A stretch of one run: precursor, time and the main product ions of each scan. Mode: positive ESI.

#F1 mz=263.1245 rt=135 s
**small peaks, ≤ 5 %** 72.0481,77.0055,79.0234,84.9303,84.9977,91.0279,93.0404,104.0304,105.0130,110.0485,121.0608,124.9722,142.9814,175.0447
**mid-size peaks, 5–30 %** 70.0319,103.0254,116.0447
**big peaks, > 30 %** 120.0552

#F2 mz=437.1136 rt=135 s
**small peaks, ≤ 5 %** 129.0803,136.0508,145.0543,159.0689,160.0556,169.0563,203.0806
**mid-size peaks, 5–30 %** 118.0390,132.0559,144.0564,147.0386,158.0241,158.0619,170.0381,189.0565,391.1042
**big peaks, > 30 %** 146.0372,188.0505

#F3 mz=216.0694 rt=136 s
**small peaks, ≤ 5 %** 73.0538,79.0247,81.9986,106.0377,109.0366,110.9983,115.0291,128.0395,145.0452,170.0604
**mid-size peaks, 5–30 %** 70.9805,72.0487,79.9827,97.9944,109.9967,124.0512
**big peaks, > 30 %** 98.9793,152.0479

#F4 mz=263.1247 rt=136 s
**small peaks, ≤ 5 %** 84.0519,86.0661,93.0424,98.0312,105.0079,105.0429,110.0438,144.0759,145.0777,176.0561,207.0442,261.1169
**mid-size peaks, 5–30 %** 70.0328,84.9983,103.0268,116.0441,121.0577
**big peaks, > 30 %** 120.0551

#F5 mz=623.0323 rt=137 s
**mid-size peaks, 5–30 %** 289.9322,331.9429,351.9527,393.9636,413.9686,415.9656,455.9821,475.9884,541.0057,558.0151
**big peaks, > 30 %** 477.9850,540.0040,623.0316

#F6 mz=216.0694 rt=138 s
**small peaks, ≤ 5 %** 79.0240,81.0371,96.0522,99.9830,106.0372,109.0372,125.0328,153.0511
**mid-size peaks, 5–30 %** 70.9812,72.0489,79.9826,97.9952,109.9969,124.0500,170.0594
**big peaks, > 30 %** 98.9793,152.0477

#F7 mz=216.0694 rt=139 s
**small peaks, ≤ 5 %** 99.9830,106.0380,109.0383,116.9918,125.0344,153.0517,167.0524,168.0566
**mid-size peaks, 5–30 %** 70.9805,72.0490,79.9830,96.0525,97.9954,109.9967,124.0508,170.0606
**big peaks, > 30 %** 98.9795,152.0479

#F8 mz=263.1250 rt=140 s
**small peaks, ≤ 5 %** 70.0324,93.0416,118.0397
**mid-size peaks, 5–30 %** 103.0266,116.0445,121.0581
**big peaks, > 30 %** 120.0547

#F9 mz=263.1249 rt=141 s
**small peaks, ≤ 5 %** 93.0406,104.0305,117.0500,158.0698,199.1043
**mid-size peaks, 5–30 %** 70.0334,103.0263,116.0441,121.0588
**big peaks, > 30 %** 120.0548

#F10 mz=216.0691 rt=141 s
**small peaks, ≤ 5 %** 65.0075,81.0403
**mid-size peaks, 5–30 %** 70.9818,72.0490,96.0517,97.9949,109.9953,115.0275,124.0518,168.0611,170.0516
**big peaks, > 30 %** 98.9794,152.0483

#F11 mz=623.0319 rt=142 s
**small peaks, ≤ 5 %** 289.9325,333.9377,373.9556,457.9776,478.9848
**mid-size peaks, 5–30 %** 331.9432,351.9483,393.9629,413.9716,415.9656,455.9812,475.9899,541.0037,558.0161
**big peaks, > 30 %** 477.9840,540.0044,623.0316

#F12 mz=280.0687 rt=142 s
**small peaks, ≤ 5 %** 145.0409,234.0628
**mid-size peaks, 5–30 %** 91.0253,95.0204,98.9791,135.0430,137.0549,147.0203,160.0544,165.0339,170.0390,173.0379,188.0524,198.0357,216.0483
**big peaks, > 30 %** 119.0232,123.0189,136.0513

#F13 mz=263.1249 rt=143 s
**small peaks, ≤ 5 %** 93.0420,104.0299,117.0460
**mid-size peaks, 5–30 %** 70.0334,103.0264,116.0441,121.0579
**big peaks, > 30 %** 120.0548

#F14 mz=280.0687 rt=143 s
**small peaks, ≤ 5 %** 160.0544
**mid-size peaks, 5–30 %** 84.0510,91.0247,95.0210,120.0273,135.0442,137.0530,147.0208,157.0424,165.0326,173.0388,188.0511,198.0358,216.0476
**big peaks, > 30 %** 98.9793,119.0232,123.0185,136.0517

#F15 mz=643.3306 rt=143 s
**mid-size peaks, 5–30 %** 70.0343,84.0514,110.0431,129.0777,198.1130,213.0780,217.1044,229.1030,268.1501,277.0900,457.1844,496.2708
**big peaks, > 30 %** 169.1116,197.1115,259.0771,326.1628,473.2190,474.2260

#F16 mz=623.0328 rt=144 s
**small peaks, ≤ 5 %** 269.9236,291.9279,457.9753,559.0205
**mid-size peaks, 5–30 %** 289.9325,331.9435,351.9510,353.9451,393.9633,413.9711,415.9686,455.9812,475.9898,541.0047,558.0143
**big peaks, > 30 %** 477.9857,540.0038,623.0314

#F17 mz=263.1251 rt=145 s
**small peaks, ≤ 5 %** 70.0326,93.0396,218.0974
**mid-size peaks, 5–30 %** 103.0262,116.0440,121.0591
**big peaks, > 30 %** 120.0550

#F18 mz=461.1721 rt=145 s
**small peaks, ≤ 5 %** 110.0441,128.0081,129.0777,142.0262,272.1017,281.1352,320.1152
**mid-size peaks, 5–30 %** 100.0117,116.0434,138.0670,142.0632,156.0794,184.0770,185.0794,188.0508,202.0862,319.1120
**big peaks, > 30 %** 318.1073

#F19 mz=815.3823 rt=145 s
**mid-size peaks, 5–30 %** 199.0896,227.0866,284.1115,310.1311,325.1403,326.1636,328.1407,345.1733,371.1504,445.2206,454.1901,455.1920,473.2021,671.3281
**big peaks, > 30 %** 197.1103,344.1716,472.1973,815.3809

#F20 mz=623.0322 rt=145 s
**small peaks, ≤ 5 %** 289.9314,290.9144,353.9448,457.9756
**mid-size peaks, 5–30 %** 331.9436,351.9516,393.9646,413.9705,415.9658,455.9834,475.9883,477.9847,541.0092,558.0142
**big peaks, > 30 %** 540.0035,623.0311

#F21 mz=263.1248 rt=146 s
**small peaks, ≤ 5 %** 91.0254,93.0410,104.0307,151.0337,221.0756
**mid-size peaks, 5–30 %** 70.0330,103.0265,116.0444,121.0578,150.0323
**big peaks, > 30 %** 120.0548

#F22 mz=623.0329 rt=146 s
**small peaks, ≤ 5 %** 289.9298,290.9140,395.9591,457.9762,478.9808
**mid-size peaks, 5–30 %** 269.9237,331.9419,351.9514,393.9649,413.9699,415.9641,455.9809,475.9894,541.0093,558.0121
**big peaks, > 30 %** 477.9853,540.0032,623.0306

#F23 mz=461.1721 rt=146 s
**mid-size peaks, 5–30 %** 70.0344,110.0442,120.0547,129.0762,142.0631,147.0522,156.0797,227.0938,234.0920,272.1010,281.1346,300.0995,302.0777,319.1101,357.1798,457.2454
**big peaks, > 30 %** 184.0776,318.1072

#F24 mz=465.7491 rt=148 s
**mid-size peaks, 5–30 %** 84.0142,110.0446,114.0296,116.0432,129.0773,199.0536,244.1270,358.1821,374.2042
**big peaks, > 30 %** 86.0670,130.0257,147.0534,217.0645,227.0949,234.0924,318.1073,357.1817,457.2472

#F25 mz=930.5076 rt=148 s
**small peaks, ≤ 5 %** 84.0500,227.0976,231.0772,234.1009,344.1578,468.2216,469.2215,567.2880,636.1986,802.4480,912.4821,913.4794,915.4786,917.4236,927.4398,928.3860,928.4686
**big peaks, > 30 %** 930.5048

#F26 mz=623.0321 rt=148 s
**small peaks, ≤ 5 %** 289.9294,353.9474,457.9804
**mid-size peaks, 5–30 %** 331.9391,351.9523,393.9628,413.9709,415.9662,455.9831,475.9883,541.0052,558.0143
**big peaks, > 30 %** 477.9862,540.0028,623.0325

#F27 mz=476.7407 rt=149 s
**mid-size peaks, 5–30 %** 86.0665,110.0438,129.0775,143.0951,156.0545,161.0710,171.0561,189.0687,229.0821,230.1356,247.0959,258.1287,359.1873,360.1873
**big peaks, > 30 %** 116.0438,228.0815,246.0932,331.1853

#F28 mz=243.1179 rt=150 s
**small peaks, ≤ 5 %** 186.0919
**mid-size peaks, 5–30 %** 84.0147,86.0668,91.0247,132.0779,135.0552,147.0929,154.0541,161.0751,170.0700,181.0654,197.0895,197.1071,198.0958,227.1002,230.0901,241.1165
**big peaks, > 30 %** 185.0879

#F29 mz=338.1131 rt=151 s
**mid-size peaks, 5–30 %** 84.0504,110.0427,115.0605,116.0445,120.0571,129.0780,131.0424,133.0591,140.0490,144.0579,145.0599,147.0396,170.0340,178.1140,218.0630
**big peaks, > 30 %** 130.0403,172.0550,176.0509

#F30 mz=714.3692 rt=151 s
**small peaks, ≤ 5 %** 241.0668,372.1805,455.2092
**mid-size peaks, 5–30 %** 143.0568,197.1094,229.1014,242.1320,259.0787,277.0899,326.1594,327.1635,339.1921,438.2645,474.2218,572.2910,714.3631
**big peaks, > 30 %** 169.1127,473.2202

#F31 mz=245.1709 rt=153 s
**small peaks, ≤ 5 %** 115.0248,130.0627,156.0580,171.0466,199.1043,202.1098,227.0992,228.1019
**mid-size peaks, 5–30 %** 86.0665,91.0254,121.0747,158.0745,159.0118,168.0596,172.0544,186.0718,186.0893
**big peaks, > 30 %** 185.0877

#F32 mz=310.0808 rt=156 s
**mid-size peaks, 5–30 %** 98.9791,121.0398,125.0344,134.0355,137.0357,150.0390,151.0417,167.0690,177.0354,195.0454,203.0505,218.0640,228.0471,246.0609
**big peaks, > 30 %** 149.0367,153.0323,165.0560,166.0643

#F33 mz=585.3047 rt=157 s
**mid-size peaks, 5–30 %** 70.0333,84.0507,86.0662,102.0266,110.0443,116.0433,136.0515,187.1234,199.0896,201.1042,226.1396,227.0858,244.1150,318.1080,372.1695,583.2675
**big peaks, > 30 %** 129.0772,245.0973

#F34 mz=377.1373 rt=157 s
**mid-size peaks, 5–30 %** 70.0324,72.0492,84.0529,86.0663,110.0447,120.0556,129.0772,170.0586,172.0667,198.0513,200.0629,216.0590,236.1354,244.0761,250.0689,375.1265
**big peaks, > 30 %** 243.0726,377.1378

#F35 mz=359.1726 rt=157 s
**small peaks, ≤ 5 %** 86.0666,87.0138,96.0524,100.0100,128.0080,138.0674,142.0263,171.0988,281.1360
**mid-size peaks, 5–30 %** 102.0272,114.0279,116.0435,142.0629,156.0790,217.1091
**big peaks, > 30 %** 170.0963,184.0769,216.1056

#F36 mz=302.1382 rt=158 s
**small peaks, ≤ 5 %** 70.0325,86.0674,125.0461,133.0587,160.0551,256.1769
**mid-size peaks, 5–30 %** 114.0291,116.0442,130.0400,142.0412,144.0585,160.0728,166.0663,170.0396,184.0761,285.1115
**big peaks, > 30 %** 132.0560,159.0695

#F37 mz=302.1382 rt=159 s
**small peaks, ≤ 5 %** 115.0282,117.0304,133.0582,171.0549,184.0756,237.0509,285.1113
**mid-size peaks, 5–30 %** 70.0336,114.0282,116.0441,125.0454,130.0400,142.0419,144.0577,160.0721,170.0392
**big peaks, > 30 %** 132.0560,159.0698

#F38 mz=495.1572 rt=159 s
**small peaks, ≤ 5 %** 84.0516,131.0434,173.1084
**mid-size peaks, 5–30 %** 70.0333,86.0659,110.0441,116.0450,120.0555,129.0773,136.0514,172.0548,176.0499,219.0661,315.1228,353.0942
**big peaks, > 30 %** 130.0403,218.0638,352.0930

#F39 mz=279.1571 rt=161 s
**small peaks, ≤ 5 %** 103.0262,110.0454,121.0595,149.0361,151.0511,161.0363
**mid-size peaks, 5–30 %** 69.0373,87.0693,105.0426,131.0237,145.0782,166.0632,175.0554,178.0645,217.1057,234.1301
**big peaks, > 30 %** 86.0663,120.0550

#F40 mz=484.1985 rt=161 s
**mid-size peaks, 5–30 %** 124.9972,127.0507,146.0943,216.1065,227.0899,240.1087,244.1014,403.1195
**big peaks, > 30 %** 86.0666,129.0769,142.0264,152.0117,195.0100,208.0784,212.0378,226.0912,268.1039,304.1252

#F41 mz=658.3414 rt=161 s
**mid-size peaks, 5–30 %** 70.0330,86.0674,116.0453,129.0772,147.0538,183.1299,187.1256,201.0684,242.1388,244.1131,267.1013,415.2117
**big peaks, > 30 %** 226.1017,227.0864,266.1001,284.1105,302.1230,397.2006

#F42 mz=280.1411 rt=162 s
**mid-size peaks, 5–30 %** 103.0257,137.0357,160.0286,163.0540,176.0551,179.0495,192.0843,203.0877
**big peaks, > 30 %** 120.0543,131.0252,146.0369,151.0523,161.0368,175.0540,178.0663,207.0472,217.1043,234.1338

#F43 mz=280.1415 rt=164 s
**mid-size peaks, 5–30 %** 137.0357,143.0258,149.0371,151.0516,160.0306,163.0537,176.0553,179.0515,203.0871,234.1316,236.1477
**big peaks, > 30 %** 131.0242,146.0363,161.0370,175.0548,178.0655,207.0467,217.1044

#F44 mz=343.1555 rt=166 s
**small peaks, ≤ 5 %** 86.0661,107.0235,110.0453,129.0771,130.0407,131.0235,149.0853,193.0817,194.0854,196.0967,207.0942,208.1015,218.1751,229.1387,252.0950
**mid-size peaks, 5–30 %** 103.0265
**big peaks, > 30 %** 195.0944,343.1555

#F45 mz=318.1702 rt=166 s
**small peaks, ≤ 5 %** 132.0536
**mid-size peaks, 5–30 %** 107.0246,120.0544,130.0379,144.0579,150.0313,159.0699,160.0708,170.0437,171.0952,189.0539,198.0693,205.0783,240.1160,299.1280
**big peaks, > 30 %** 86.0659,146.0370,188.0508

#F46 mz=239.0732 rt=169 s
**mid-size peaks, 5–30 %** 67.0205,93.0403,105.0430,106.0375,110.0568,117.0405,119.0584,135.0196,135.0565,159.0615,161.0725,163.0487,168.0589,179.1336,191.0568,195.0717,221.1463
**big peaks, > 30 %** 239.0726

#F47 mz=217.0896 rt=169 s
**small peaks, ≤ 5 %** 84.0208,87.0151,88.9954,112.0205,129.0304,135.0232,137.0358
**mid-size peaks, 5–30 %** 83.0183,99.0157,101.0311,113.0330,127.0509,156.0510,215.1007,217.0897
**big peaks, > 30 %** 111.0172,155.0475,173.0601

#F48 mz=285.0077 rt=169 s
**small peaks, ≤ 5 %** 65.0062,80.0180,93.0240,109.0218,120.0281,131.9908,156.9917,157.9863,219.0256,283.1399
**mid-size peaks, 5–30 %** 110.0336,129.9924
**big peaks, > 30 %** 92.0204,108.0176,155.9892

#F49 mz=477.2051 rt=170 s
**mid-size peaks, 5–30 %** 70.0336,84.0514,86.0662,129.0769,136.0529,138.0698,156.0592,156.0781,185.0724,201.1054,202.0872,236.1317,272.1023,319.1103
**big peaks, > 30 %** 120.0552,142.0630,184.0771,318.1055

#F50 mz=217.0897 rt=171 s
**mid-size peaks, 5–30 %** 83.0186,84.9302,91.0260,111.0176,112.0207,113.0311,128.0382,140.0840,144.0171,157.0545,172.0781,173.0596,189.0410,215.1042
**big peaks, > 30 %** 118.0388,155.0480,158.0614,171.0706

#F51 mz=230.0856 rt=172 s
**small peaks, ≤ 5 %** 91.0221,99.9825,110.0336,116.0070,124.0518,128.0371,148.0558,167.0671
**mid-size peaks, 5–30 %** 69.0369,70.9807,97.9935,124.0151,138.0674,184.0760
**big peaks, > 30 %** 86.0659,98.9797,109.9959,166.0644

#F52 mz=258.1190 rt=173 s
**mid-size peaks, 5–30 %** 82.0343,84.0505,96.0159,110.0390,113.0330,128.0467,129.0331,134.0726,147.0573,148.0893,153.0881,166.1014,185.0856,198.1290,199.1053,212.1095
**big peaks, > 30 %** 152.0847,194.0983

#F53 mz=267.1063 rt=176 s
**small peaks, ≤ 5 %** 136.0352,161.0735,167.0509,175.0308,195.0842,239.0733
**mid-size peaks, 5–30 %** 91.0243,150.0903,152.1040,181.0691,193.0692,209.0999,236.0895,237.0914,252.0900
**big peaks, > 30 %** 151.1003,208.0942,265.1776

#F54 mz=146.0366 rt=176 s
**small peaks, ≤ 5 %** 62.9522,65.0062,84.0107,89.0079,90.0059,90.0180,113.0038,115.0304,116.0244,123.9884,146.0373
**mid-size peaks, 5–30 %** 92.0291,119.0435
**big peaks, > 30 %** 91.0250,117.0313,118.0390

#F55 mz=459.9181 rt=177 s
**mid-size peaks, 5–30 %** 70.0330,86.0668,101.0427,130.0406,157.0548,159.0699,236.1340,249.1358,284.1281,324.1365,341.1624,395.1745,412.2013
**big peaks, > 30 %** 155.0592,172.0868,175.0988,256.1297,458.2466

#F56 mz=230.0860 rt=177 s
**small peaks, ≤ 5 %** 70.9813,73.0333,79.9833,81.9966,87.0698,91.0261,96.0152,99.9842,132.0762,167.0681,195.0459
**mid-size peaks, 5–30 %** 97.9974,124.0143,166.0650,184.0772
**big peaks, > 30 %** 86.0667,98.9796,109.9971

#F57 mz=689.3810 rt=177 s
**mid-size peaks, 5–30 %** 70.0334,86.0673,159.0717,175.0982,187.0894,229.1016,230.0985,263.1219,318.1103,327.1933,332.0968,458.2472,581.3217,590.8375,687.3629
**big peaks, > 30 %** 589.8316,590.3325,689.3808

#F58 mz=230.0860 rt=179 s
**small peaks, ≤ 5 %** 69.0376,73.0334,79.9824,81.9976,96.0155,97.9961,99.9844,111.0028,128.0418,132.0776,167.0665,184.0802
**mid-size peaks, 5–30 %** 70.9811,86.0667,109.9967,124.0131,166.0642
**big peaks, > 30 %** 98.9794

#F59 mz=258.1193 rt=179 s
**mid-size peaks, 5–30 %** 82.0365,86.0654,106.0397,110.0331,111.0173,112.0275,124.0516,128.0440,129.0309,148.0890,152.0486,153.0870,180.0449,195.1024,212.1111
**big peaks, > 30 %** 152.0844,166.1021,194.0987

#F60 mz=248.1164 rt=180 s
**small peaks, ≤ 5 %** 123.0551,128.0353
**mid-size peaks, 5–30 %** 67.0236,79.0219,86.9583,88.9766,93.0399,97.0703,107.0473,109.0724,119.0591,129.0437,131.0622,160.0660,161.0573,198.1117,232.1537
**big peaks, > 30 %** 159.0615

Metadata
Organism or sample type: Cortinarius alboviolaceus
Mass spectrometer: impact HD
Material: mushroom fruiting body tissue
Setting: wild collected, mushroom festival, rural
Extract: methanol
Study: Mount Pisgah Mushrooms 2019 Samples
Tags: Mushrooms, Mount Pisgah
